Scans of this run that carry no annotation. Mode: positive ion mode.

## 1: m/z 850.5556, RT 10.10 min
146.9807  716; 577.5176  243; 578.5173  109; 599.4993  519; 600.5078  163; 723.3615  75; 723.4951  512; 724.4980  194; 725.5054  73; 780.5579  101; 782.5657  999; 783.5643  361; 784.5710  105; 848.6464  98

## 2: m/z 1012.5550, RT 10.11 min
146.9807  197; 421.2327  68; 603.5286  49; 625.5149  186; 626.5239  65; 749.5018  192; 750.5015  96; 751.5124  40; 782.5464  44; 808.5810  999; 809.5851  349; 810.5814  143; 876.5717  63; 877.5662  41

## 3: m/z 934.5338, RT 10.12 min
146.9795  373; 421.2254  282; 603.5240  157; 625.5203  297; 749.5040  341; 750.5002  202; 782.5658  178; 783.5475  119; 796.5721  170; 808.5056  199; 808.5868  999; 809.5845  315; 810.5906  193; 932.5408  114

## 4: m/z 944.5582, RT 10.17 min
146.9802  407; 421.2312  100; 603.5294  149; 604.5374  84; 625.5184  415; 626.5083  145; 627.5142  32; 749.5091  513; 750.5095  176; 751.5230  41; 808.5830  999; 809.5872  492; 810.5831  135; 811.5835  32

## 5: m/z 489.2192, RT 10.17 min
138.1238  48; 146.9323  43; 146.9798  240; 147.9833  42; 167.9920  55; 203.0413  60; 221.0512  180; 321.1345  403; 322.1545  87; 421.1809  190; 421.2302  999; 422.2361  211; 423.2224  58; 486.5089  53

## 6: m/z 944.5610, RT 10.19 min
146.9800  406; 421.2355  89; 603.5335  112; 604.5485  57; 625.4408  72; 625.5160  402; 626.5211  123; 749.5135  420; 750.5157  183; 808.4429  79; 808.5847  999; 809.5895  501; 810.5826  133; 811.6084  56

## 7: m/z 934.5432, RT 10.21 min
146.9789  650; 603.5334  187; 625.5234  599; 626.5212  306; 737.4987  121; 749.5069  505; 750.5004  140; 750.5275  145; 751.5268  120; 783.5706  180; 796.5917  260; 808.5896  999; 809.5974  476; 810.6067  192

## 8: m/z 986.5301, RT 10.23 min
146.9600  210; 146.9804  265; 421.2291  492; 578.5161  105; 599.4973  165; 721.4798  105; 723.5040  175; 724.4805  230; 780.5398  132; 782.5712  999; 783.5684  430; 784.5652  133; 808.5778  355; 809.5837  252

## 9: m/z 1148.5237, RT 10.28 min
146.9826  62; 421.2354  140; 626.5061  49; 723.4832  62; 749.4318  75; 749.4941  199; 782.5984  55; 783.5476  58; 808.4244  54; 808.5765  999; 809.5893  468; 810.5856  175; 876.5720  155; 877.5574  92

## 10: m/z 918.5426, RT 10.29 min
146.9803  498; 421.2220  116; 577.4694  116; 577.5200  217; 597.4927  88; 599.3994  93; 599.4999  271; 723.4841  380; 724.5032  192; 782.4729  145; 782.5680  999; 783.5856  327; 784.5623  185; 808.5713  86

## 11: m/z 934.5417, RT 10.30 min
146.9807  419; 226.9515  125; 421.2288  131; 625.5134  311; 749.5093  473; 750.5042  173; 782.5837  153; 783.5693  152; 796.5766  158; 808.4752  123; 808.5900  999; 809.5327  271; 809.5812  527; 810.6058  148

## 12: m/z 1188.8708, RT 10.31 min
146.9787  245; 184.0713  599; 599.5044  117; 625.5194  148; 749.4785  223; 749.5111  269; 782.5615  604; 783.5735  275; 786.5693  129; 786.6138  144; 787.6144  146; 808.5827  999; 809.5935  519; 810.5693  137

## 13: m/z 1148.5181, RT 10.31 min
146.9805  134; 625.4719  55; 749.5161  96; 750.5170  75; 770.2864  65; 782.5691  73; 808.4252  130; 808.5835  999; 809.4520  55; 809.5933  488; 810.5911  126; 876.5392  62; 876.6005  116; 877.5785  108

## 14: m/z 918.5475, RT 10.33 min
146.9820  627; 421.2231  234; 577.5110  131; 578.5153  125; 599.4618  198; 599.5055  350; 600.4987  132; 723.4950  377; 724.4970  200; 782.5693  999; 783.5647  335; 783.5840  382; 784.5754  187; 808.5722  168

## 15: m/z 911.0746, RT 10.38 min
421.2285  219; 422.2424  116; 749.4732  142; 749.5089  193; 750.4998  112; 782.5696  392; 783.5680  144; 808.4421  110; 808.5863  999; 809.5908  573; 810.5639  113; 877.5786  128; 908.4772  98; 908.6012  141

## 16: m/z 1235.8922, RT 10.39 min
421.2281  115; 749.5142  92; 750.5185  91; 782.5150  125; 782.5698  182; 808.4368  87; 808.5030  157; 808.5880  999; 809.5935  460; 810.5422  104; 810.5981  117; 876.5156  111; 876.5749  272; 877.5891  135

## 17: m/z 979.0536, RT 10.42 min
421.2336  327; 422.2330  123; 782.5276  123; 782.5782  302; 783.5823  134; 808.5860  999; 809.4902  116; 809.5863  452; 810.5770  119; 811.6111  110; 876.4901  130; 876.5660  155; 877.5583  194; 976.5996  120

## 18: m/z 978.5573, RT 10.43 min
146.9771  136; 421.2291  233; 422.2317  110; 749.5087  162; 782.5745  317; 783.5575  109; 808.4752  145; 808.5776  999; 809.3854  100; 809.5870  501; 810.5969  199; 876.5765  111; 975.5994  90; 976.4649  84

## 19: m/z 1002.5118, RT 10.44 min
146.9799  320; 421.2366  503; 422.2331  104; 625.5042  141; 626.5106  144; 723.4755  121; 749.4968  200; 750.5344  166; 782.5564  119; 796.5918  208; 808.5826  999; 809.4957  141; 809.5825  466; 810.5693  158

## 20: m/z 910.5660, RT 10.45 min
226.9513  95; 421.2300  155; 749.5115  123; 782.4922  113; 782.5798  263; 783.5256  96; 783.5701  111; 808.5823  999; 809.5889  507; 810.5893  167; 876.5880  105; 907.5477  122; 908.5295  182; 908.5834  188

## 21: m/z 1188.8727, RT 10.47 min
184.0727  357; 782.5734  447; 783.5801  234; 786.5909  186; 787.6120  110; 808.4271  123; 808.5837  999; 809.4221  102; 809.5794  578; 810.5931  239; 811.5994  102; 850.4974  119; 850.5530  119; 851.5490  124

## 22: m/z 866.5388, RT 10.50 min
146.9794  999; 421.2222  188; 603.5299  118; 625.5161  432; 626.5117  293; 737.5145  140; 749.4900  320; 750.5153  182; 782.5328  103; 796.5828  306; 797.5685  197; 808.5806  604; 809.4747  104; 809.5851  265

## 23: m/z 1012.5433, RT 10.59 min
146.9814  168; 321.1374  42; 421.2285  204; 603.5360  44; 625.5143  196; 626.5184  115; 749.3908  40; 749.5045  348; 750.5120  110; 808.3956  36; 808.5818  999; 809.5800  440; 810.5847  103; 876.5677  35

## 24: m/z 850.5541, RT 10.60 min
146.9808  999; 577.5137  221; 578.5183  160; 599.4258  72; 599.4991  489; 600.5087  215; 721.4799  85; 723.4953  542; 724.4835  215; 780.5408  101; 782.4388  106; 782.5690  868; 783.5775  429; 784.5772  162

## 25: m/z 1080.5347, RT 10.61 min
146.9803  79; 226.9498  53; 421.2266  247; 625.4885  109; 749.5111  197; 750.4942  77; 750.5233  89; 782.5657  71; 783.5853  51; 808.4297  55; 808.5821  999; 809.6015  447; 810.5928  171; 944.5640  62

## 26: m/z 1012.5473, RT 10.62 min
146.9799  264; 421.2333  400; 422.2165  65; 625.5092  205; 626.5193  142; 749.4443  60; 749.5147  300; 750.5187  168; 751.5184  46; 808.5828  999; 809.5865  483; 810.5866  145; 811.6017  51; 876.5866  70

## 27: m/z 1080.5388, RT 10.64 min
146.9792  212; 421.1744  51; 421.2221  172; 625.5209  125; 626.5154  75; 749.5108  247; 750.5220  101; 751.5136  66; 782.5833  73; 808.5849  999; 809.5858  411; 810.5103  51; 810.5926  175; 876.5744  101

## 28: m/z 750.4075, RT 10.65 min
184.0720  73; 421.1522  27; 421.2244  175; 422.2321  44; 616.5597  80; 617.5355  23; 693.3549  46; 694.3479  23; 709.3806  999; 710.3815  536; 711.1797  22; 711.3793  480; 712.3807  165; 713.3865  38

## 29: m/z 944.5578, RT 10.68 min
146.9806  446; 421.2339  58; 603.4936  53; 603.5338  147; 604.5297  59; 625.5168  434; 626.5174  162; 627.5134  47; 749.5123  528; 750.5085  144; 808.4485  91; 808.5847  999; 809.5869  599; 810.5859  138

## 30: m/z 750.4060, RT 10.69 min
184.0718  34; 421.2252  95; 422.2170  21; 616.5626  29; 709.3795  999; 710.2217  20; 710.3792  416; 711.2546  32; 711.3789  456; 712.3813  160; 713.3903  25; 750.4067  32

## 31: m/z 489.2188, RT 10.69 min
141.0887  51; 146.9802  390; 164.9922  61; 203.0108  38; 203.0457  92; 221.0538  173; 321.0723  63; 321.1384  472; 322.1531  63; 421.2340  999; 422.2366  305; 423.2468  63; 487.3265  40; 487.3532  49

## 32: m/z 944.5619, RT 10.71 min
146.9790  385; 164.9913  42; 603.5343  105; 604.5431  65; 625.4130  42; 625.5152  351; 626.5141  113; 627.5226  44; 749.5076  430; 750.5067  241; 808.5857  999; 809.4453  42; 809.5861  442; 810.5847  135

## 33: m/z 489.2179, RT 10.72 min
146.9845  207; 158.9650  53; 164.9866  82; 203.0496  82; 221.0202  77; 221.0523  205; 317.2380  50; 321.0912  67; 321.1396  533; 322.1471  66; 421.2313  999; 422.2244  190; 487.3372  49; 487.5106  47

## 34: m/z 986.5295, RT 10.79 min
146.9806  209; 226.9479  145; 421.2241  422; 422.2334  223; 587.5288  156; 599.4828  318; 600.5022  133; 723.4925  291; 749.5040  155; 782.5602  999; 783.5675  479; 784.5099  136; 784.5639  138; 808.5825  225

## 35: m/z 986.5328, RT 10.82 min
146.9805  530; 421.2159  402; 587.5514  127; 588.5430  138; 599.4962  170; 723.4873  337; 724.4738  218; 780.5432  150; 782.5162  305; 782.5686  999; 783.4980  156; 783.5466  347; 808.5720  255; 809.6017  122

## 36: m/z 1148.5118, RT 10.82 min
421.2404  76; 749.5015  83; 808.4008  71; 808.5858  999; 809.4387  67; 809.5618  390; 810.6057  118; 876.4706  81; 876.5800  329; 877.5320  119; 877.5743  169; 944.5530  91; 945.5739  98; 1012.5784  73

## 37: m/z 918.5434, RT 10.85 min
146.9801  714; 577.5195  264; 578.5284  131; 597.4984  209; 599.5020  581; 600.4967  169; 721.4808  129; 723.4901  538; 724.5096  188; 780.5395  142; 782.4946  275; 782.5679  999; 783.5728  824; 784.5852  130

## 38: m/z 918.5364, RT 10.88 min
146.9788  674; 577.5138  160; 599.4987  318; 600.5047  249; 723.4913  462; 724.5032  153; 780.5260  114; 782.5652  999; 783.5676  330; 784.5717  147; 808.5864  202; 850.6704  157; 851.6817  138; 852.6826  88

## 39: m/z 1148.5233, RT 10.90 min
421.2353  79; 603.5414  51; 604.5491  48; 625.5316  85; 749.5169  143; 782.5712  66; 808.4475  73; 808.5891  999; 809.4126  55; 809.4897  72; 809.5844  649; 810.5704  119; 876.5496  127; 877.5783  74

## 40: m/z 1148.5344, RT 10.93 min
146.9754  115; 625.5234  82; 749.4298  65; 749.5135  161; 750.5146  98; 782.5648  78; 808.4767  199; 808.5845  999; 809.4320  69; 809.4760  82; 809.5945  575; 810.5848  234; 876.5525  131; 877.5774  112

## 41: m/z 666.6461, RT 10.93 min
264.2690  36; 267.1579  92; 278.2831  29; 283.2485  29; 311.2932  999; 312.2968  269; 313.3029  42; 321.1438  27; 324.8970  27; 339.3297  29; 367.2346  30; 421.2198  82; 664.5939  31; 666.6387  115

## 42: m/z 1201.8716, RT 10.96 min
281.0402  56; 749.5096  107; 750.4975  65; 782.5430  116; 783.5568  60; 808.4357  66; 808.5784  999; 809.4767  109; 809.5798  438; 810.5080  66; 810.5985  189; 850.5633  58; 876.5622  175; 877.5970  62

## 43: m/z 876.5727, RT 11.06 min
146.9810  665; 465.2373  42; 603.5314  201; 604.5383  66; 625.5193  520; 626.5237  230; 627.5239  42; 749.5090  460; 750.5135  224; 751.4836  41; 751.5237  58; 808.5851  999; 809.5867  503; 810.5903  119

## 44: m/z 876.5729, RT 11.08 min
146.9799  617; 164.9940  47; 603.5325  191; 604.5341  74; 625.5173  492; 626.5235  199; 627.5288  38; 749.5109  459; 750.5179  243; 751.5188  77; 808.4329  44; 808.5855  999; 809.5896  428; 810.5903  132

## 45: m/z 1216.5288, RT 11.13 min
146.9759  108; 421.2231  94; 625.5139  98; 749.4935  142; 750.5009  137; 782.5291  120; 782.5779  147; 796.5959  90; 808.4283  95; 808.5802  999; 809.4837  158; 809.5955  580; 810.5748  144; 876.5882  97

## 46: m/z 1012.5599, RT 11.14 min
146.9801  188; 421.2320  45; 603.5287  52; 625.5164  245; 626.4589  36; 626.5166  123; 749.5103  386; 750.5125  198; 751.5241  56; 808.3897  42; 808.5809  999; 809.5897  503; 810.5947  120; 876.5742  78

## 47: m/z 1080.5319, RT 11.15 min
146.9767  84; 421.2264  98; 625.5230  156; 626.5169  54; 749.4485  58; 749.5142  225; 750.5125  111; 808.3843  48; 808.4595  101; 808.5842  999; 809.4233  43; 809.5938  516; 810.5809  168; 876.5720  81

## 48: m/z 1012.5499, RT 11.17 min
146.9788  141; 421.2349  75; 603.5360  84; 604.5442  49; 625.5223  180; 626.5303  109; 749.4406  56; 749.5079  253; 750.5105  170; 808.5856  999; 809.5836  431; 810.5923  172; 876.5673  66; 877.5706  54

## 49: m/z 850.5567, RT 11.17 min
146.9807  555; 577.5282  183; 578.5176  89; 599.4997  456; 600.5048  227; 723.4919  504; 724.4867  202; 725.4950  83; 780.5457  80; 782.4313  60; 782.5686  999; 783.5753  465; 784.5266  106; 784.5900  87

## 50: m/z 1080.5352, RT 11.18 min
146.9805  153; 421.2321  144; 625.4775  54; 625.5247  140; 749.5075  204; 750.5095  79; 808.4172  69; 808.5832  999; 809.4789  72; 809.5881  490; 810.5838  149; 876.5836  48; 877.5909  55; 944.5522  51

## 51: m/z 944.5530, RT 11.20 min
146.9801  463; 164.9868  37; 465.2483  33; 603.5330  109; 604.5290  71; 625.5115  335; 626.5156  206; 749.4202  89; 749.5071  506; 750.5131  190; 751.5193  48; 808.5779  999; 809.5876  507; 810.5884  120

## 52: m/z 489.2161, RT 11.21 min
146.9565  77; 146.9800  253; 149.0149  50; 164.9883  43; 203.0459  124; 221.0157  42; 221.0532  118; 321.1404  502; 322.1475  54; 421.0688  53; 421.1808  201; 421.2249  999; 422.2330  185; 423.2419  42

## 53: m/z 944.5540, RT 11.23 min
146.9784  375; 603.5284  107; 604.5275  39; 625.4161  49; 625.5117  287; 626.5158  136; 627.5217  43; 749.5062  336; 750.5081  195; 751.5171  48; 808.4455  87; 808.5760  999; 809.5803  522; 810.5864  140

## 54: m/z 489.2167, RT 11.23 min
120.9619  35; 134.9971  49; 146.9782  264; 161.9321  41; 203.0406  93; 221.0513  178; 321.1423  471; 322.1436  133; 351.9334  36; 421.1451  93; 421.2269  999; 422.1950  51; 422.2332  253; 487.3594  52

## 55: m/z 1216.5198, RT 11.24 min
146.9866  113; 501.2974  53; 625.4704  51; 625.5192  69; 749.5111  78; 750.5032  89; 782.5536  155; 783.5634  50; 808.5807  999; 809.5854  536; 810.5889  124; 876.4951  77; 876.5734  225; 877.5645  118

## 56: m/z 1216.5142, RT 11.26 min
146.9815  77; 421.2389  56; 625.5092  93; 749.4998  132; 782.5421  125; 782.5902  120; 796.5785  64; 808.4399  50; 808.5815  999; 809.5884  453; 810.5839  205; 876.5446  69; 944.5658  61; 1213.3174  65

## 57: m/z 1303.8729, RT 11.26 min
512.8477  56; 782.4199  64; 782.5482  117; 783.5732  89; 808.5759  999; 809.4476  53; 809.5826  373; 810.5759  115; 876.4409  77; 876.5835  165; 877.5016  93; 877.5912  110; 944.5878  69; 945.5786  55

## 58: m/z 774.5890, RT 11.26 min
135.0002  35; 146.9804  85; 184.0715  999; 185.0691  52; 203.0467  32; 243.9039  27; 321.1314  74; 377.2062  195; 378.2110  47; 421.1516  60; 421.2294  442; 422.2380  136; 565.5119  31; 771.6228  38

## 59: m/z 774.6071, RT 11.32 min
146.9818  43; 184.0726  999; 185.0825  42; 203.0388  27; 221.0529  44; 226.9470  33; 321.1459  119; 374.2274  26; 377.1932  145; 378.2100  40; 421.2302  559; 422.1983  45; 422.2375  58; 772.6171  41

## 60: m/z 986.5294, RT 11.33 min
146.9756  207; 184.0663  76; 421.2369  178; 723.4826  242; 724.4705  118; 724.5043  139; 780.5747  100; 782.4558  81; 782.5690  999; 783.5644  412; 784.5485  138; 808.5952  154; 809.5424  75; 809.5869  98

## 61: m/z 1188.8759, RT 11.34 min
184.0748  331; 780.5483  87; 782.5302  231; 782.5685  322; 783.5781  253; 786.6045  193; 787.5869  92; 808.4613  105; 808.5849  999; 809.4870  102; 809.5831  481; 810.5833  166; 850.5579  118; 851.5411  113

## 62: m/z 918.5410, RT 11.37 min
146.9812  630; 421.2232  61; 577.5173  211; 578.5302  100; 599.4410  108; 599.4986  237; 600.5059  91; 723.4978  327; 724.4966  138; 782.5660  999; 783.5617  405; 784.5634  133; 808.5900  64; 809.5857  64

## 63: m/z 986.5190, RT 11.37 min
146.9819  444; 421.2339  245; 599.4763  181; 599.5064  209; 625.4930  159; 723.4944  323; 724.4944  124; 749.4980  104; 782.4749  173; 782.5656  999; 783.5646  417; 808.5880  258; 809.5759  158; 850.5646  126

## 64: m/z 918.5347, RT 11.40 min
146.9822  953; 577.5173  406; 599.4971  502; 600.5135  156; 723.4948  403; 724.4924  263; 780.5583  143; 782.4559  143; 782.5632  999; 783.4869  162; 783.5645  717; 784.5111  111; 784.5526  122; 808.5712  176

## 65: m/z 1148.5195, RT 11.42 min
146.9792  54; 226.9477  67; 421.2201  72; 625.5038  91; 749.5025  175; 750.4908  65; 750.5264  69; 808.5801  999; 809.5889  486; 810.5831  190; 811.6010  58; 876.5406  135; 877.5745  98; 944.5534  61

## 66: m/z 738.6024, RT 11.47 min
135.0087  62; 158.9184  40; 184.0612  123; 321.1381  43; 341.2581  48; 421.1372  38; 421.2248  240; 670.3835  56; 670.4771  111; 670.6085  999; 671.4832  41; 671.6099  649; 672.6318  157; 735.5826  54

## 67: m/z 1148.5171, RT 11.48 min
146.9778  138; 226.9495  238; 294.9283  75; 421.2269  121; 625.4992  74; 749.4824  105; 808.3700  105; 808.5807  999; 809.4502  86; 809.5018  158; 809.5736  459; 810.5704  258; 876.5511  111; 877.5889  113

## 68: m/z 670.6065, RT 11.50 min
134.9956  27; 158.9665  11; 177.0672  9; 245.1297  11; 273.0963  12; 274.2157  19; 294.9293  11; 311.2966  56; 312.2853  52; 313.2772  13; 421.2271  46; 667.6290  27; 668.5916  9; 670.6080  999

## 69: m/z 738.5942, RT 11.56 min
164.9910  39; 165.1409  33; 184.0631  40; 226.9398  34; 233.1903  34; 321.1447  90; 341.2458  34; 421.1845  41; 421.2201  179; 670.4808  70; 670.6098  999; 671.6105  492; 672.5989  98; 673.5901  45

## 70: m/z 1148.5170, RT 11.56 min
146.9871  63; 226.9426  77; 270.9710  66; 625.5261  83; 749.4125  57; 749.4876  112; 806.5549  56; 808.4536  129; 808.5831  999; 809.4395  91; 809.5850  551; 810.5878  168; 876.5744  204; 877.5831  99

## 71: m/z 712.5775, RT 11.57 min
234.9236  45; 302.9655  46; 316.2545  55; 329.2869  45; 355.2714  50; 421.2328  255; 644.4642  123; 644.5921  999; 645.5944  359; 646.6124  81; 647.5999  61; 710.5858  54

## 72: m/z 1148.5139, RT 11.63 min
146.9839  129; 226.9500  131; 625.4985  137; 749.4704  126; 749.5153  145; 750.5155  86; 782.5421  67; 808.4023  77; 808.4509  99; 808.5776  999; 809.5828  512; 810.5995  117; 876.5344  95; 876.5706  139

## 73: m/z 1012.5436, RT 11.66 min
146.9786  201; 421.2256  88; 603.5276  73; 625.5148  215; 626.5129  105; 749.5067  305; 750.5123  143; 751.5236  46; 808.5782  999; 809.4163  49; 809.4672  59; 809.5831  533; 810.5875  151; 876.5640  60

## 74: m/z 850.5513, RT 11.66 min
146.9792  797; 158.9623  154; 164.9913  82; 577.5137  183; 578.5183  99; 599.4985  349; 600.5008  196; 723.4904  477; 724.4995  231; 780.5535  114; 781.5491  72; 782.5610  999; 783.5621  414; 784.5768  82

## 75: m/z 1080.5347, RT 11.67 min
146.9795  131; 421.2286  167; 625.5104  117; 626.5091  47; 749.3781  45; 749.5085  214; 750.4991  87; 751.5240  47; 782.5588  51; 808.4069  66; 808.5779  999; 809.5806  449; 810.5878  190; 876.5554  71

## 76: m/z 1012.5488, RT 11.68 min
146.9797  231; 421.2294  59; 603.5464  46; 625.5117  201; 626.5183  86; 749.5123  343; 750.5106  126; 808.3856  53; 808.4363  60; 808.5831  999; 809.4138  47; 809.5822  427; 810.5720  112; 876.5663  72

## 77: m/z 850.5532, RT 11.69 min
146.9804  774; 421.2256  98; 577.5124  173; 578.5164  80; 599.4976  429; 600.5067  177; 721.4700  108; 723.4904  462; 724.4938  332; 780.5446  110; 782.4241  79; 782.5639  999; 783.5599  398; 784.5801  83

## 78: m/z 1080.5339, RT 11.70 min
146.9796  81; 421.2250  137; 603.5460  52; 625.5110  119; 749.5058  200; 750.5123  83; 782.5706  51; 808.4179  59; 808.5783  999; 809.4467  49; 809.5814  497; 810.5646  114; 810.5997  99; 876.5795  75

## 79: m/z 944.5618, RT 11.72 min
146.9801  480; 603.5328  110; 604.5250  34; 625.3898  36; 625.4329  35; 625.5162  339; 626.5214  155; 749.5077  420; 750.5236  182; 751.5187  69; 808.5810  999; 809.5858  460; 810.5898  126; 876.5541  28

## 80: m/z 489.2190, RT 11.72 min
135.0033  40; 141.0932  47; 146.9561  50; 146.9823  252; 177.0306  43; 203.0435  118; 221.0292  61; 221.0561  285; 222.0523  51; 321.1447  341; 421.1181  47; 421.2289  999; 422.2404  215; 423.2104  57

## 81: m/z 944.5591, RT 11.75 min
146.9804  484; 164.9817  44; 603.5363  118; 604.5309  56; 625.5139  380; 626.5229  220; 627.5359  36; 749.5089  391; 750.5151  196; 751.4615  52; 751.5165  47; 808.5836  999; 809.5840  616; 810.5836  122

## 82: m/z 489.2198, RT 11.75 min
135.0051  38; 146.9802  250; 203.0244  53; 203.0438  51; 217.0771  31; 221.0541  238; 222.0401  35; 321.0997  114; 321.1421  549; 377.2223  33; 421.2303  999; 422.2292  256; 423.2405  35; 487.3742  53

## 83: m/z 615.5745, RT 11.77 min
135.0029  55; 215.1410  64; 224.0637  42; 246.1147  43; 284.2404  43; 321.1277  65; 421.1606  44; 421.2305  79; 422.2361  110; 543.4461  40; 615.5785  999

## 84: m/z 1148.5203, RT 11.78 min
146.9828  75; 226.9413  65; 625.4792  57; 625.5193  75; 749.4834  129; 749.5171  153; 750.4883  59; 782.5790  63; 808.5822  999; 809.4675  80; 809.5878  525; 810.5865  213; 876.5640  117; 877.5816  76

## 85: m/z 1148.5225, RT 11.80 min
146.9776  66; 625.5116  56; 626.5116  59; 749.5033  152; 750.5439  76; 782.5256  61; 808.4686  81; 808.5807  999; 809.5835  591; 810.5878  225; 876.5239  56; 876.5845  90; 877.5688  92; 878.5781  52

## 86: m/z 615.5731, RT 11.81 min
217.1099  69; 219.2022  68; 422.2276  51; 615.5814  999

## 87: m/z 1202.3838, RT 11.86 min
146.9762  89; 430.0934  83; 625.5118  69; 749.4707  50; 749.5082  117; 782.5552  70; 796.6022  62; 797.5942  53; 808.5816  999; 809.3698  55; 809.4285  98; 809.5813  500; 810.5981  150; 876.5045  75

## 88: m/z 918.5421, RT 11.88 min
146.9820  677; 421.2378  118; 577.5291  170; 599.4679  311; 599.5030  417; 600.4637  112; 600.4980  225; 723.4745  349; 724.5062  281; 780.5348  138; 782.4566  137; 782.5638  999; 783.5792  426; 808.5925  116

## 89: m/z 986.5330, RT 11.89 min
146.9819  288; 421.2324  155; 422.2285  111; 577.5298  115; 599.5014  136; 723.4863  370; 724.5071  199; 749.5132  166; 780.5426  149; 782.5620  999; 783.5697  496; 808.5847  185; 809.5410  131; 851.5663  111

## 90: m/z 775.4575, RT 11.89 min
146.9817  46; 184.0276  65; 184.0721  999; 185.0769  125; 221.0544  55; 226.9499  89; 321.1035  58; 321.1431  136; 377.1777  123; 377.2073  196; 378.2007  76; 421.1321  44; 421.2344  860; 422.2202  106

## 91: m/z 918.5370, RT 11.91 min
146.9804  707; 577.4953  115; 577.5292  183; 599.4981  331; 600.5130  212; 723.4858  390; 724.4890  123; 749.5241  81; 780.5377  86; 782.4411  133; 782.5666  999; 783.5703  398; 784.5504  81; 784.5836  91

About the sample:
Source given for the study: animalia
Instrument: maXis
Preparation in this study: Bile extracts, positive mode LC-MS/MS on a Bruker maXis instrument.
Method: positive mode LC-MS/MS, maXis
Material: bile
Data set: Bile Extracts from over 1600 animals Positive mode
